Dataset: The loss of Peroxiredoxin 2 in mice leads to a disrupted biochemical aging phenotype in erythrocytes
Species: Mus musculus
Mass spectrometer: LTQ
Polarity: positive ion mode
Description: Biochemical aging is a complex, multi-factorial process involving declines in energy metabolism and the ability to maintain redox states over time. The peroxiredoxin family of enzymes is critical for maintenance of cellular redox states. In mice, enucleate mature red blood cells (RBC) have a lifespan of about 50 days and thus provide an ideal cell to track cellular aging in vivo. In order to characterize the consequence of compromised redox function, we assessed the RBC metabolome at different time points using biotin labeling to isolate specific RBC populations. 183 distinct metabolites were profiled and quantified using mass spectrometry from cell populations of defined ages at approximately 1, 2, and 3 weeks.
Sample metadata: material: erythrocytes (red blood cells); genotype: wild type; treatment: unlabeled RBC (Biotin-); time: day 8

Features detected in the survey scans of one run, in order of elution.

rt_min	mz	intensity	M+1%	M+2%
5.39	823.5	3.4e4	-	-
5.39	791.7	5.3e4	-	-
5.39	465.2	3.2e4	-	-
5.39	537.5	3.2e4	-	-
5.39	453.2	3.1e4	-	-
5.39	373.3	3.1e4	-	-
5.39	709.5	2.2e4	-	-
5.39	254.2	2.0e4	-	-
5.39	219.2	1.5e4	-	-
5.40	264.2	7.3e4	-	-
5.40	392.1	5.7e4	-	-
5.40	412.7	4.2e4	-	-
5.40	466.2	4.1e4	-	-
5.40	269.2	4.0e4	-	-
5.40	236.2	4.0e4	-	-
5.40	742.4	3.7e4	-	-
5.40	159.2	3.1e4	-	-
5.40	831.4	2.9e4	-	-
5.40	753.7	2.6e4	-	-
5.40	740.7	2.4e4	-	-
5.40	220.1	1.7e4	-	-
5.41	357.3	6.0e4	-	-
5.41	210.2	4.3e4	-	-
5.41	843.6	4.2e4	-	-
5.41	495.5	3.6e4	-	-
5.41	351.3	3.5e4	-	-
5.41	667.0	2.8e4	-	-
5.41	231.1	2.6e4	-	-
5.41	683.5	2.1e4	-	-
5.41	857.5	2.1e4	-	-
5.41	553.5	2.0e4	-	-
5.41	866.4	1.9e4	-	-
5.41	300.2	8.4e4	-	-
5.41	534.2	7.9e4	49	-
5.41	455.0	6.9e4	-	-
5.41	488.2	5.8e4	-	-
5.41	781.8	4.8e4	-	-
5.41	505.8	4.2e4	-	-
5.41	452.2	4.1e4	-	-
5.41	756.0	3.9e4	-	-
5.41	490.3	3.3e4	-	-
5.41	268.2	2.9e4	-	-
5.41	703.3	2.9e4	-	-
5.41	871.4	2.8e4	-	-
5.41	870.2	2.8e4	-	-
5.41	177.1	2.6e4	-	-
5.41	586.2	2.3e4	-	-
5.42	316.1	5.5e4	-	-
5.42	569.4	4.5e4	46	-
5.42	872.5	4.2e4	-	-
5.42	393.2	3.3e4	-	-
5.42	665.6	3.2e4	-	-
5.42	862.8	2.7e4	-	-
5.42	225.2	2.6e4	-	-
5.42	221.2	1.9e4	-	-
5.42	754.7	1.9e4	-	-
5.42	250.2	1.8e4	-	-
5.43	568.4	7.3e4	-	-
5.43	398.1	6.4e4	-	-
5.43	512.3	4.6e4	-	-
5.43	533.3	3.9e4	-	-
5.43	904.7	3.7e4	-	-
5.43	751.5	3.1e4	-	-
5.43	572.4	2.8e4	-	-
5.43	153.2	2.3e4	-	-
5.43	555.9	1.8e4	-	-
5.43	890.0	1.7e4	-	-
5.43	887.3	1.4e4	-	-
5.43	302.1	8.7e4	-	-
5.43	285.3	6.2e4	-	-
5.43	749.8	5.2e4	-	-
5.43	263.3	5.2e4	-	-
5.43	825.9	5.0e4	-	-
5.43	822.5	4.7e4	-	-
5.43	571.2	4.0e4	-	-
5.43	540.2	3.5e4	-	-
5.43	809.6	3.2e4	-	-
5.43	160.3	3.0e4	-	-
5.43	513.3	2.8e4	-	-
5.43	609.4	2.5e4	-	-
5.43	648.3	2.4e4	-	-
5.43	226.2	2.0e4	-	-
5.43	894.1	1.9e4	-	-
5.43	698.5	1.6e4	-	-
5.44	449.4	8.0e4	-	-
5.44	566.4	7.6e4	-	-
5.44	409.4	6.9e4	-	-
5.44	767.7	6.1e4	-	-
5.44	800.8	5.2e4	62	-
5.44	742.7	4.6e4	-	-
5.44	494.3	4.1e4	-	-
5.44	558.1	4.1e4	-	-
5.44	796.5	4.0e4	-	-
5.44	837.3	3.7e4	-	-
5.44	860.7	3.5e4	-	-
5.44	443.3	3.5e4	-	-
5.44	482.3	3.4e4	-	-
5.44	725.8	3.1e4	-	-
5.44	600.1	2.8e4	-	-
5.44	730.4	2.7e4	-	-
5.44	638.0	2.6e4	-	-
5.44	645.9	2.5e4	-	-
5.44	497.1	2.4e4	-	-
5.44	190.1	2.0e4	-	-
5.44	277.4	1.9e4	-	-
5.44	670.4	1.9e4	-	-
5.45	456.1	8.0e4	-	-
5.45	460.3	6.5e4	-	-
5.45	854.4	4.9e4	-	-
5.45	457.3	4.8e4	-	-
5.45	720.3	4.4e4	-	-
5.45	539.3	3.9e4	-	-
5.45	903.7	3.8e4	-	-
5.45	491.4	3.6e4	-	-
5.45	775.6	3.4e4	-	-
5.45	898.5	3.2e4	-	-
5.45	673.3	3.1e4	-	-
5.45	877.8	3.1e4	-	-
5.45	510.3	2.9e4	-	-
5.45	942.7	1.9e4	-	-
5.45	620.4	1.6e4	-	-
5.45	766.4	7.8e4	-	-
5.45	554.3	7.2e4	46	-
5.45	727.4	6.1e4	69	27
5.45	771.6	4.8e4	-	-
5.45	672.4	3.7e4	-	-
5.45	622.2	3.6e4	-	-
5.45	748.2	2.4e4	-	-
5.46	486.2	8.5e4	-	-
5.46	683.6	6.9e4	-	-
5.46	379.2	6.6e4	-	-
5.46	723.6	6.6e4	-	-
5.46	317.3	6.1e4	-	-
5.46	436.1	5.8e4	-	-
5.46	511.6	4.9e4	-	-
5.46	725.2	4.7e4	-	-
5.46	637.4	4.3e4	-	-
5.46	791.4	4.0e4	-	-
5.46	864.3	3.6e4	-	-
5.46	653.5	3.6e4	-	-
5.46	651.2	3.4e4	-	-
5.46	744.8	3.3e4	-	-
5.46	762.3	3.1e4	-	-
5.46	243.2	2.7e4	-	-
5.46	732.4	2.7e4	-	-
5.46	797.6	2.5e4	-	-
5.46	765.0	2.2e4	-	-
5.46	468.1	7.4e4	-	-
5.46	726.3	7.3e4	-	-
5.46	639.5	6.8e4	-	-
5.46	316.2	5.9e4	-	-
5.46	553.4	5.7e4	-	-
5.46	550.2	5.6e4	-	-
5.46	499.4	4.9e4	-	-
5.46	844.5	4.3e4	77	-
5.46	659.5	2.1e4	-	-
5.46	711.5	1.9e4	-	-
5.47	208.2	3.9e4	-	-
5.47	565.5	3.8e4	-	-
5.47	517.4	3.6e4	-	-
5.47	743.6	3.2e4	-	-
5.47	633.4	3.1e4	-	-
5.48	772.5	9.1e4	59	-
5.48	850.4	8.4e4	59	-
5.48	628.8	7.4e4	50	-
5.48	717.6	6.9e4	-	-
5.48	741.4	6.7e4	-	-
5.48	740.3	6.6e4	-	-
5.48	512.0	6.5e4	48	-
5.48	228.3	3.9e4	-	-
5.48	368.0	3.8e4	-	-
5.48	578.5	3.7e4	-	-
5.48	787.8	3.1e4	-	-
5.48	178.2	3.0e4	-	-
5.48	882.6	2.7e4	-	-
5.48	737.5	2.5e4	-	-
5.48	515.4	1.7e4	-	-
5.48	192.1	1.3e4	-	-
5.48	322.4	8.9e4	-	-
5.48	407.6	8.1e4	-	-
5.48	746.7	6.3e4	51	-
5.48	718.6	6.3e4	-	-
5.48	717.0	5.4e4	-	-
5.48	326.3	5.3e4	-	-
5.48	852.3	4.9e4	46	-
5.48	483.4	4.4e4	-	-
5.48	688.2	4.2e4	-	-
5.48	720.6	3.9e4	-	-
5.48	580.7	3.7e4	-	-
5.48	739.7	3.3e4	-	-
5.48	610.3	2.8e4	-	-
5.49	866.5	4.9e4	50	-
5.49	646.9	4.5e4	34	-
5.49	745.9	2.4e4	-	-
5.49	875.5	2.2e4	-	-
5.49	158.3	1.8e4	-	-
5.50	321.2	5.7e4	-	-
5.50	608.2	4.4e4	-	-
5.50	821.7	3.8e4	-	-
5.50	652.4	3.2e4	-	-
